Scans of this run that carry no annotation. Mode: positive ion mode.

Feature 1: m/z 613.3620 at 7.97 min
135.1164 23
239.2379 30
257.2492 18
265.2540 38
313.2741 709
314.2771 304
339.2133 16
339.2894 762
340.2941 331
577.5186 790
578.5222 999
595.5325 78
596.5315 135
611.6204 17

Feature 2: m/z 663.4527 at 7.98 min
290.2513 62
327.0771 44
339.2978 45
340.2937 109
383.1380 72
439.2011 147
495.2649 402
551.3094 107
551.3321 364
551.3649 79
607.3930 671
617.5047 516
617.5589 45
663.4499 999

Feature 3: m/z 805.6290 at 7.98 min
146.9799 33
184.0729 999
185.0761 340
185.0994 91
186.0778 438
187.0820 148
622.4941 171
745.4650 56
746.4708 56
746.4909 66
784.1172 58
787.7019 38

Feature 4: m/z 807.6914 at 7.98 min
184.0721 58
185.0755 11
360.2550 9
361.2778 12
387.2877 12
388.2950 8
594.6104 15
624.4969 17
624.6274 75
624.6655 9
666.5968 16
748.5016 8
748.6174 221
807.6913 999

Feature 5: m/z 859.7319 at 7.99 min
125.0002 26
184.0724 656
185.0881 10
195.0333 32
473.3761 11
783.6689 57
794.5519 43
800.5234 144
800.6372 29
801.6373 43
801.6825 999
852.7108 111

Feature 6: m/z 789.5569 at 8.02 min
184.0726 999
185.0783 111
195.0368 744
196.0365 44
492.3726 40
771.6799 50
787.0676 76
787.1646 63
789.5566 204

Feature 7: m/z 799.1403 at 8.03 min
184.0726 16
217.0184 559
393.0352 49
411.0474 999
587.0542 160
605.0718 275
618.6171 10
781.0742 90
781.0934 11
799.1429 12

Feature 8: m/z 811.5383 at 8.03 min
184.0739 335
217.0188 535
262.2525 94
613.6150 66
617.5087 999
617.5615 65
628.5936 54
631.6229 325
649.6306 55
752.5233 56
752.5895 79
793.6736 782
793.7298 63
811.5406 497

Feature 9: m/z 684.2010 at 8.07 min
73.0491 13
147.0649 18
207.0312 27
221.0840 44
266.9981 27
281.0522 30
295.1031 19
341.0190 198
355.0692 123
400.9838 34
429.0891 284
475.0078 16
489.0580 16
684.2023 999

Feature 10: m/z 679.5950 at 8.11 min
59.0645 762
60.0662 69
135.1217 19
262.2575 13
369.3512 47
381.2910 32
602.5248 80
602.5786 67
677.4435 35
677.4921 21
679.6051 999

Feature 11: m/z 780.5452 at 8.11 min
146.9810 16
252.2694 18
264.2697 271
282.2771 16
575.5073 30
597.4869 103
600.6102 79
602.6230 32
618.6241 66
639.5617 17
721.4796 116
721.5106 17
778.2330 14
780.5531 999

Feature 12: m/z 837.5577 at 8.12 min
217.0181 299
641.5251 15
642.5857 15
643.5281 999
652.5309 30
654.6152 365
778.6089 591
835.0337 18
837.5598 338

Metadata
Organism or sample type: Homo sapiens
Method: QTOF positive mode
Material: plasma
Study: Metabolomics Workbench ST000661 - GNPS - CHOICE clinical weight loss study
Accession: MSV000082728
